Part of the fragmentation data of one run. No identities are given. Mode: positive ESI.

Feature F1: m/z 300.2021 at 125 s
89.0583|17
107.0906|8
122.0356|17
130.0542|9
137.0598|100
147.0474|9
151.0422|11
153.0670|25
157.1030|8
165.0436|9
165.0896|9
180.8606|8
184.0563|10
193.0384|8
197.0447|8
213.0853|8
217.0324|12
219.0349|9

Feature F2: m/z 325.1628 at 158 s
119.0466|13
135.0800|11
139.0081|11
139.0426|17
147.0434|100
148.0485|12
155.0762|12
163.0400|14
168.0943|12
175.0387|76
189.0546|36
193.0660|11
205.0527|23
231.0533|12
310.0729|11
323.1407|14
323.1852|11
325.1593|11

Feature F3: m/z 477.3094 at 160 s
89.0590|98
133.0852|100
167.0683|35
177.1119|43
211.0737|27
219.1056|20
224.0739|17
245.1272|18
249.1171|18
265.0879|25
265.1345|17
267.1565|18
268.1591|22
279.1371|29
309.1941|20
327.2001|16
415.2565|16
459.2824|26

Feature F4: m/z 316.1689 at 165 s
91.0537|4
105.0325|8
107.0479|4
117.0697|5
131.0499|10
132.0570|7
141.0681|4
183.0818|4
191.0861|4
199.0754|11
211.0753|100
212.0786|14
223.0761|5
225.0912|23
237.0910|20
238.0982|5
241.0831|10
279.1361|16

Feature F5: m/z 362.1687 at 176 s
103.0408|10
105.0681|13
122.0380|10
131.0479|17
137.0596|100
138.0649|19
140.0487|18
151.1082|11
155.0702|10
157.0630|9
161.0581|19
163.0754|14
167.0698|19
181.0502|31
181.0880|15
194.0730|11
225.0894|15
239.0713|10

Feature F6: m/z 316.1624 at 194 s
79.0536|3
83.0496|2
99.0436|3
99.0812|2
103.0531|6
105.0686|16
107.0489|100
108.0522|11
111.0832|2
115.0523|3
118.0687|2
121.0664|6
133.0643|49
134.0666|9
145.1007|2
238.0910|2
301.1039|2

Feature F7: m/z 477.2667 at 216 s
119.0879|12
121.0627|8
127.0377|9
151.0373|10
168.0763|11
169.1028|8
171.0623|9
181.1258|8
203.0708|8
219.1387|11
221.0831|9
227.1189|8
230.1602|8
265.0869|8
337.1079|9
419.2307|13
475.2328|13
477.2643|100

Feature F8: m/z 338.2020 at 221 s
97.0637|28
123.0773|42
127.0737|37
135.0777|46
147.0213|30
151.0349|29
151.0755|26
173.0620|28
177.0220|27
202.0930|30
203.0681|35
207.1092|26
219.0901|32
222.0931|35
268.1293|29
276.2375|30
283.1012|32
338.2035|100

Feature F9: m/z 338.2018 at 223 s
93.0602|29
107.0844|31
108.0883|43
120.0922|29
143.0867|30
149.1100|29
151.1107|32
161.0943|29
167.0709|39
173.0934|33
179.1160|29
222.1465|32
243.1328|32
247.0845|42
265.1732|34
275.1133|31
277.1285|33
338.2034|100

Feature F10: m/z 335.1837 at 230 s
107.0844|9
117.0365|8
135.0811|8
138.0635|8
151.0724|11
153.0902|15
161.0311|8
170.1142|7
171.1053|9
180.0767|7
184.0778|9
195.1246|8
203.1077|8
217.0734|8
235.0774|8
247.0453|8
278.1837|8
335.1823|100

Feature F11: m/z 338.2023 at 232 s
84.9587|31
105.0706|31
107.0858|53
123.0229|31
123.0450|31
131.0876|31
149.0248|38
150.1281|33
162.9904|31
167.0681|68
183.0929|30
186.0989|34
192.1404|30
195.0829|36
219.1392|55
310.0639|35
336.1807|46
338.2031|100

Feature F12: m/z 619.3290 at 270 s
151.1083|12
269.9377|18
289.9420|16
331.9507|20
393.9706|27
395.9692|13
413.9751|20
415.2239|14
415.9702|33
455.9820|29
457.2821|14
475.9972|35
477.9890|49
478.9846|16
540.0054|100
558.0167|45
617.3677|34
619.3320|90

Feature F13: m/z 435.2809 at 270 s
91.0558|11
97.0988|14
107.0838|11
111.0819|10
125.0936|15
157.1116|11
159.1188|10
163.1117|13
177.1226|16
193.1214|12
195.0830|12
213.1099|18
227.1268|12
231.0523|14
245.1381|13
335.1881|15
417.2584|12
433.2546|100

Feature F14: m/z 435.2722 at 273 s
107.0845|7
109.1002|6
121.0650|5
139.1138|7
171.1017|10
189.1142|7
208.0704|5
227.1271|6
229.1417|5
233.1142|7
245.1376|7
319.1903|8
335.1840|7
336.1864|6
345.2048|9
417.2585|8
433.2579|25
435.2712|100

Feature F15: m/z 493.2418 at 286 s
99.0428|17
121.1067|10
134.0727|13
147.1161|19
149.0919|17
173.0960|11
179.1426|14
187.1509|10
189.1294|14
191.1064|13
193.0757|11
207.1005|12
249.1120|11
263.1826|12
319.1875|15
334.1637|11
491.2885|21
493.2437|100

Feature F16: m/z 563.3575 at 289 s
92.0600|7
125.0944|8
151.1097|7
153.0841|7
161.0952|7
185.0740|7
189.1090|8
213.1145|15
227.1269|28
265.1420|8
319.1897|8
351.2179|9
365.2307|7
447.2762|9
503.2944|7
545.3495|10
561.3423|36
563.3544|100

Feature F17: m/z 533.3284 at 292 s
86.0933|43
111.0793|52
157.0872|47
184.0738|96
189.1128|88
223.1373|40
227.1329|53
245.1370|57
249.1457|71
251.1294|52
277.1399|41
277.1797|42
335.1835|43
373.2214|67
387.2390|49
393.2309|45
531.2984|55
531.3688|100

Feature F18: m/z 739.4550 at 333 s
121.1088|9
127.1116|10
141.0924|9
153.0917|12
184.0729|11
189.1096|19
191.1076|11
227.1250|22
311.1487|9
335.2207|10
411.2395|10
435.2708|9
459.2868|9
551.3491|10
736.4249|24
737.4006|30
737.4900|35
739.4584|100

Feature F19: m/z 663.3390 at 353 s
125.0954|6
161.1306|5
175.1290|6
179.1080|6
203.1411|10
209.1604|8
227.1263|9
311.2531|5
319.1941|11
337.2129|6
365.2351|7
419.2253|5
437.3039|6
457.2694|5
482.3421|5
564.4012|5
661.3848|12
663.3350|100

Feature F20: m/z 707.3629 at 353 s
95.0469|11
125.0945|12
149.1311|9
179.1069|9
184.0735|18
187.1060|9
189.1105|10
227.1310|15
229.1190|9
299.2061|9
415.2243|11
437.1892|11
437.2986|14
521.2637|10
687.3553|9
704.3956|11
705.4309|18
707.3633|100

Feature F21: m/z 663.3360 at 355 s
111.0819|6
151.0675|5
167.1079|5
189.1212|7
229.1544|7
241.1619|7
257.1514|8
263.1729|7
311.2434|6
431.2945|5
435.2282|6
439.2340|6
455.3201|6
561.3844|6
562.3947|8
563.4045|7
661.3990|14
663.3342|100

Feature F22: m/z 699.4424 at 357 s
123.0781|7
153.0910|7
155.1062|6
163.1429|7
191.0705|6
227.1262|6
231.1678|6
245.1384|6
272.1450|8
315.2047|6
447.2921|6
454.2417|6
511.2977|6
605.4225|35
606.4193|12
681.4345|7
697.4291|26
699.4432|100

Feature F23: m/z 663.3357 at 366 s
107.0850|3
123.1179|3
125.1005|4
135.0786|3
151.1112|3
171.1142|3
177.0934|3
227.1271|6
275.1596|3
317.1629|3
365.1374|4
367.2470|5
367.2803|4
375.2139|5
543.3851|8
563.4047|4
661.3847|4
663.3364|100

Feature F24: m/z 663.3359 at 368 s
121.0996|4
142.9426|4
171.0972|6
183.1011|5
189.1091|5
207.1358|4
217.1190|4
227.1255|6
233.1852|4
397.2217|5
413.2530|5
436.3425|4
485.3164|4
543.3898|7
561.4037|4
661.3876|6
661.4232|8
663.3348|100

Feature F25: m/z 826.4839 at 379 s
97.0987|7
125.0963|12
171.0996|12
184.0735|8
189.1111|22
209.1161|7
227.1292|100
228.1307|13
245.1383|96
246.1443|11
313.2740|80
314.2778|28
315.2794|7
483.3666|43
484.3712|19
823.4402|8
823.5279|9
824.4402|6

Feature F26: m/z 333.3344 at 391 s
79.0553|6
91.0542|70
91.1091|5
92.0579|8
95.0825|4
95.1000|5
97.0519|4
117.0754|6
119.0871|8
149.0639|5
177.1015|4
205.1393|4
217.0808|4
221.0704|4
240.2690|100
241.2721|30
242.2732|8
333.3337|23

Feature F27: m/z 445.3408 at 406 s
443.3340|100
445.3393|11

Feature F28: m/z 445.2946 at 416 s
97.0636|3
119.0867|3
121.1036|3
175.1482|2
255.2301|9
319.2211|3
443.3334|100
445.2911|4

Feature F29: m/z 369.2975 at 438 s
80.9576|5
95.0453|5
97.0636|5
107.0844|5
117.0903|7
119.0899|5
120.0917|6
123.0791|5
175.1587|6
204.1846|6
324.3236|7
325.3222|4
367.2620|4
369.2965|100

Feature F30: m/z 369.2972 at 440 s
95.0513|25
109.1010|30
121.1219|26
149.0988|31
177.1703|32
181.0400|25
181.1231|29
191.0981|41
217.0147|24
268.2638|47
309.1074|26
324.3235|55
367.2147|16
369.2975|100

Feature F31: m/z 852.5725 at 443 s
133.0974|1
173.1195|1
177.1093|1
213.1112|1
283.2624|9
284.2245|2
284.2669|9
285.2702|6
286.2631|1
337.2008|1
409.2546|1
535.3308|1
655.3227|1
848.5464|1
848.6170|2
849.5299|3
850.5408|2
852.5729|100

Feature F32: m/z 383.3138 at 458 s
95.0843|7
107.0700|7
111.0808|6
123.0693|8
129.0494|7
131.0006|8
145.0406|7
149.1367|6
152.9991|7
156.9981|6
163.0718|6
171.1131|7
179.1719|7
197.0739|7
199.0414|6
363.1957|7
381.1993|7
383.3139|100

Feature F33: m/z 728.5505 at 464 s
89.0587|4
121.1021|3
123.0427|3
133.0844|5
171.1143|2
175.0970|4
217.1483|2
227.1239|5
255.2310|9
256.2345|3
297.2794|100
297.3258|2
298.2800|20
341.3072|5
429.2623|4
429.3511|2
711.5359|3
728.5508|4

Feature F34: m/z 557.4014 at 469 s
109.0994|2
123.1157|1
133.0885|2
139.0738|2
145.1006|2
147.1178|1
233.1146|3
283.2584|2
298.2820|2
299.1889|2
302.2243|1
311.2938|36
312.2962|5
313.2745|2
349.2709|3
355.3184|1
377.2188|1
557.4021|100

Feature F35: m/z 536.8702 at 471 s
79.0518|4
81.0679|4
85.0617|4
121.1001|6
177.1151|7
209.0195|6
209.0744|6
283.2685|7
297.2766|4
311.2957|100
312.2958|21
313.2695|4
313.3049|5
327.2979|4
377.2099|4
378.2238|5
446.2614|4
534.3841|10

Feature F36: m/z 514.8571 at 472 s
93.0710|3
95.0840|7
109.1017|3
133.0806|4
142.9364|3
183.1027|3
211.0889|3
227.1262|3
241.1436|3
311.2938|100
312.2980|20
313.2964|3
333.1849|3
415.2808|4
421.2346|4
437.2333|3
465.2576|2
497.3886|3

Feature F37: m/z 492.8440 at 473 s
81.0738|5
95.0494|5
95.0832|7
107.0845|4
121.0880|4
143.0868|6
161.1146|4
235.1722|4
283.2576|5
289.2831|4
297.2791|5
311.2942|100
312.2974|32
313.3023|5
314.3146|4
377.2119|5
381.2812|5
453.3348|10

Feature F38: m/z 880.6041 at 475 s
311.2949|8
312.2974|9
313.2992|5
880.6042|100

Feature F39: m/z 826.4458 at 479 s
89.0582|7
119.0505|10
133.0877|14
177.1149|5
185.1249|6
189.0974|6
207.1033|6
221.1383|5
223.0658|7
227.1268|6
269.2526|5
283.2623|35
311.2945|100
355.3179|6
423.2507|6
423.3117|23
424.3119|16
824.5486|6

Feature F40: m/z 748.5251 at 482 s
119.0554|3
139.1131|2
145.1054|2
179.0733|3
184.0751|2
189.0938|2
227.1258|2
245.1343|3
267.1245|5
283.1547|2
311.2924|4
312.2964|4
313.3034|3
395.3141|2
493.2475|3
494.2285|2
561.3805|2
748.5259|100

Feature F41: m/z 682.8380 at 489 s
115.0731|29
119.0515|73
133.0861|99
147.0486|100
163.0776|57
177.1142|31
203.1418|31
213.1132|31
227.1290|41
251.1294|34
311.2878|49
312.2972|31
359.0280|32
423.1939|33
429.2852|31
551.3398|31
679.4631|58
680.4634|48

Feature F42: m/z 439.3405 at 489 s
108.0531|47
119.0867|42
121.0971|72
133.1014|100
145.1026|45
147.1178|80
171.0116|47
175.1339|73
190.1689|46
201.1655|73
205.1595|43
207.1709|49
233.2004|43
269.2314|43
287.2368|65
288.2362|53
326.2569|67
421.3447|58

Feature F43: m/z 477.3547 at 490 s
59.0616|8
121.0978|7
139.1137|7
145.1318|7
147.1213|10
149.1003|15
159.1217|7
161.0968|13
169.0872|7
171.0123|14
173.0095|7
229.1943|7
245.1440|7
311.2939|35
312.3022|9
313.1505|7
324.1667|7
477.3539|100

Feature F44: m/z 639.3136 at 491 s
89.0592|28
117.0904|28
119.0503|100
125.0942|52
163.0874|26
167.0569|44
189.1150|38
207.1042|32
227.1256|48
283.2643|46
311.2914|55
312.2975|29
313.2729|41
369.2263|53
455.3723|29
483.3660|27
625.4628|28
637.4451|65

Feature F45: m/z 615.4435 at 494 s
97.1049|8
109.1053|10
125.0961|12
153.0904|12
171.0638|8
283.2655|8
313.2748|7
317.1729|10
318.1762|8
347.2153|21
347.2901|7
359.2429|13
361.1997|9
362.1971|9
612.3848|8
613.4476|10
613.8343|8
615.4428|100

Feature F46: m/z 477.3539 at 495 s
81.0724|3
107.0842|3
109.0990|8
133.0463|3
133.1060|3
135.1179|2
152.1530|3
160.1252|3
165.0845|3
191.1092|3
201.0949|3
225.0439|3
311.2575|3
311.2969|4
474.3022|3
475.3259|3
475.3982|2
477.3542|100

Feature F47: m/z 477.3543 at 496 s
95.0882|6
133.1013|11
141.0819|7
149.0565|7
149.0870|9
149.1124|8
149.1391|9
165.0947|6
207.1377|7
219.1056|7
226.1325|7
299.0648|6
306.1346|7
307.1163|7
311.2884|12
361.1931|8
362.1946|6
477.3580|100

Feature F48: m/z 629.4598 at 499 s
95.0863|7
99.0474|6
109.0989|6
121.0999|8
155.1059|9
163.0733|6
163.1099|6
171.1106|6
183.0983|8
187.1490|6
225.0556|7
291.1668|7
355.0607|6
451.3615|6
477.3551|6
519.3667|7
627.4435|72
629.4592|100

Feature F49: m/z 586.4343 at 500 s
123.0848|15
126.1000|16
149.0969|30
167.1160|19
179.1266|15
183.1004|19
195.1051|20
253.9320|15
275.1629|35
293.1748|20
307.1901|38
333.1661|62
334.1700|18
377.2840|17
582.8958|20
583.4181|56
584.4234|63
586.4352|100

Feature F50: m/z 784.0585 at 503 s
89.0582|39
109.0995|34
115.0751|56
117.0909|100
124.0843|41
147.1154|34
175.1367|72
227.1288|35
233.1778|63
283.1547|37
309.2817|37
310.2805|44
389.2453|32
413.3824|40
447.2910|74
505.3242|61
621.4136|52
679.4614|41

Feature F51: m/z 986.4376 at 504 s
89.0571|40
119.0527|45
133.0860|100
145.0683|21
147.0451|37
159.0989|24
163.0786|32
167.0559|27
177.1125|55
191.0733|22
207.1052|84
208.1050|23
233.1216|18
239.0931|31
251.1308|27
283.2630|34
299.0599|24
533.3760|16

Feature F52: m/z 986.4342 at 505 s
89.0586|31
119.0508|53
133.0850|100
147.0457|58
159.1007|24
163.0788|28
177.1111|52
189.0959|42
207.1060|78
233.1170|18
239.0967|26
251.1317|35
283.2625|40
284.2722|20
299.0587|33
533.3818|21
984.6279|20
984.6808|20

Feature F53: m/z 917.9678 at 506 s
87.0460|22
89.0588|47
115.0746|20
119.0520|36
133.0854|100
147.0469|20
159.1004|15
163.0786|19
175.0949|13
177.1115|39
189.0940|23
203.1253|14
207.1048|30
221.1393|17
251.1315|43
311.2940|20
915.5903|15
917.9689|17

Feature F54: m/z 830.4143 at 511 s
89.0593|52
119.0521|36
133.0857|100
145.0671|21
147.0471|50
149.0461|13
159.1013|23
163.0781|41
167.0544|19
177.1124|41
189.0931|18
207.1048|46
208.1072|17
221.1368|12
233.1197|13
239.0952|28
251.1307|22
299.0615|23

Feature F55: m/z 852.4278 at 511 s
89.0595|53
115.0749|24
119.0529|51
133.0860|100
145.0639|19
147.0477|39
159.1004|22
163.0783|55
167.0562|29
177.1123|41
189.0921|22
202.1070|20
207.1032|73
239.0945|36
251.1328|29
299.0623|31
309.2764|25
849.5855|21

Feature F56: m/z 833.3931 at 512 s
87.0420|5
89.0591|8
119.0501|6
131.0734|5
133.0854|20
145.0688|5
147.0482|8
163.0767|6
175.1018|5
177.1151|14
189.0955|5
191.0683|5
207.1046|7
225.0412|6
231.1388|6
309.2766|7
831.5619|12
833.3906|100

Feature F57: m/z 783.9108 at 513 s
89.0593|69
119.0521|79
133.0860|100
145.0677|31
147.0465|70
159.1013|20
163.0793|68
167.0564|48
177.1121|40
189.0935|41
207.1047|69
221.1374|17
233.1207|26
239.0962|28
251.1285|36
281.0526|18
299.0606|35
300.0656|22

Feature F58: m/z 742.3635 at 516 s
89.0589|49
115.0778|17
119.0520|69
133.0854|100
147.0476|56
149.0451|15
163.0783|31
165.0563|14
167.0549|36
177.1125|23
191.0772|13
207.1056|31
231.1409|15
233.1207|16
239.0957|32
251.1304|27
299.0618|22
355.0725|16

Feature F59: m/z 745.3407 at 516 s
89.0585|7
109.1011|4
119.0531|5
133.0863|6
147.0466|5
163.0763|7
165.0587|4
167.0542|9
177.1113|7
207.1042|8
208.1135|4
239.0944|8
299.0611|7
309.2778|4
742.4784|5
743.4431|5
743.5000|9
745.3400|100

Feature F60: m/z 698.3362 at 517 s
89.0586|40
119.0523|100
133.0862|65
134.0873|20
147.0470|69
149.0456|23
159.1012|18
163.0797|51
165.0558|22
167.0552|43
177.1133|24
207.1055|65
239.0961|42
251.1291|34
281.0522|18
299.0602|24
355.0711|21
659.2456|17

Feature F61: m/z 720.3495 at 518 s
87.0429|32
89.0590|52
119.0510|100
133.0839|76
147.0479|85
159.1011|27
163.0772|38
165.0598|26
167.0569|48
177.1076|28
205.1250|26
207.1045|70
239.0959|25
240.1016|25
299.0609|59
561.4136|40
717.4880|95
718.4917|39

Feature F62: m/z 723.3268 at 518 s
89.0595|17
147.0479|16
167.0546|14
175.1370|11
188.1230|11
283.2656|18
309.2826|14
311.2917|13
343.2382|10
389.2478|10
633.4897|11
708.0963|10
719.4868|13
719.9863|26
720.4972|19
720.9942|15
721.5094|31
723.3277|100

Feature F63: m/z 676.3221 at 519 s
89.0583|50
119.0529|47
133.0865|66
147.0465|19
149.0448|19
163.0775|35
167.0529|36
177.1148|27
199.0863|20
207.1023|27
239.0950|45
251.1298|37
299.0618|29
317.1688|28
417.2260|54
493.3469|19
673.4713|54
674.4689|100

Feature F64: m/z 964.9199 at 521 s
89.0591|46
119.0507|80
133.0858|69
145.0666|28
147.0472|61
163.0783|79
167.0549|26
177.1121|44
189.0948|68
207.1047|100
208.1063|28
221.1385|33
233.1206|27
239.0952|34
251.1308|41
283.2627|57
284.2673|26
295.1578|30

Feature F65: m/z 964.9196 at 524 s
89.0589|29
117.0906|18
119.0511|71
133.0859|100
145.0673|26
147.0462|81
159.1012|19
163.0786|75
167.0560|27
177.1120|35
189.0939|23
207.1050|81
233.1211|17
239.0946|31
251.1310|35
283.2626|56
295.1562|25
964.9189|19

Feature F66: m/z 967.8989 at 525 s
119.0523|20
133.0857|22
145.0709|13
147.0474|26
163.0765|20
167.0583|9
177.1107|9
187.1153|8
207.1054|29
233.1215|9
239.0961|11
251.1290|21
255.2281|8
283.2628|37
295.2648|12
299.0601|8
966.3975|90
967.8967|100

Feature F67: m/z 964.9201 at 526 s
89.0597|21
119.0526|52
133.0855|68
145.0683|15
147.0475|69
159.1017|24
163.0784|38
177.1118|29
189.0954|16
207.1042|100
225.0443|15
233.1196|14
239.0947|21
251.1303|44
283.2628|72
284.2648|19
295.1560|16
299.0618|20

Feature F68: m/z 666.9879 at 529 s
141.1080|21
173.1539|61
174.1535|26
175.1317|21
199.1692|26
245.1562|27
283.2630|81
292.2202|19
309.2769|100
311.2919|63
377.2345|19
377.2732|21
387.2348|21
505.3619|20
525.8542|20
663.3792|20
664.3694|19
664.4701|45

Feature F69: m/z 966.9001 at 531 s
89.0603|9
119.0518|19
133.0852|33
147.0479|34
159.1009|10
163.0785|28
167.0543|13
177.1113|16
189.0948|16
207.1044|34
221.1385|9
225.0433|10
239.0955|14
251.1313|23
281.2464|8
283.2635|31
311.2935|13
966.8981|100

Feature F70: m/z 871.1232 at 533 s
117.0910|58
175.1337|54
207.1036|46
227.2002|40
234.1821|40
255.2294|44
269.2449|64
281.2462|80
291.2138|52
309.2765|100
310.2766|38
331.2078|41
389.2490|38
447.2882|42
505.3377|36
563.3761|74
679.4636|39
680.4614|48

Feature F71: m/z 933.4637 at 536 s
89.0583|80
119.0530|66
133.0856|100
145.0692|33
147.0450|51
163.0780|52
177.1133|51
189.0946|33
207.1047|64
221.1359|32
233.1202|32
251.1321|36
269.2471|35
277.1488|22
281.2473|26
295.1565|23
355.0717|26
931.6339|23

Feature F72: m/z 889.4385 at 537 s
89.0589|46
119.0521|54
133.0856|100
145.0694|21
147.0481|48
159.1013|21
163.0791|38
167.0551|34
177.1118|61
188.1019|16
189.0938|33
207.1054|65
223.0615|15
239.0972|19
251.1301|45
295.1566|15
299.0599|17
355.0706|32

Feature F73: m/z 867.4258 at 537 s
89.0594|44
119.0525|46
133.0862|100
145.0674|14
147.0472|46
159.1004|25
163.0787|36
167.0549|22
177.1119|43
189.0949|24
207.1046|67
221.1384|15
233.1198|16
239.0950|25
251.1313|39
283.1755|14
295.1559|15
355.0698|21

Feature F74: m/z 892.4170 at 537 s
89.0584|8
90.0623|7
119.0530|12
133.0856|22
145.0684|6
147.0462|13
149.0452|8
164.0801|8
177.1120|8
189.0923|11
207.1060|16
239.0941|8
251.1284|12
269.2464|14
281.2440|7
297.2813|7
889.9246|7
892.4151|100

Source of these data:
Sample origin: Homo sapiens
Acquired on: maXis
Sample: method: reverse phase C18, ESI positive, maXis Impact HD; time: lab visit; extract: methanol 100%; side: Left; treatment: immunosuppressant therapy after organ transplant; material: face skin swab; clinical group: transplant recipients, chronic illness
Study: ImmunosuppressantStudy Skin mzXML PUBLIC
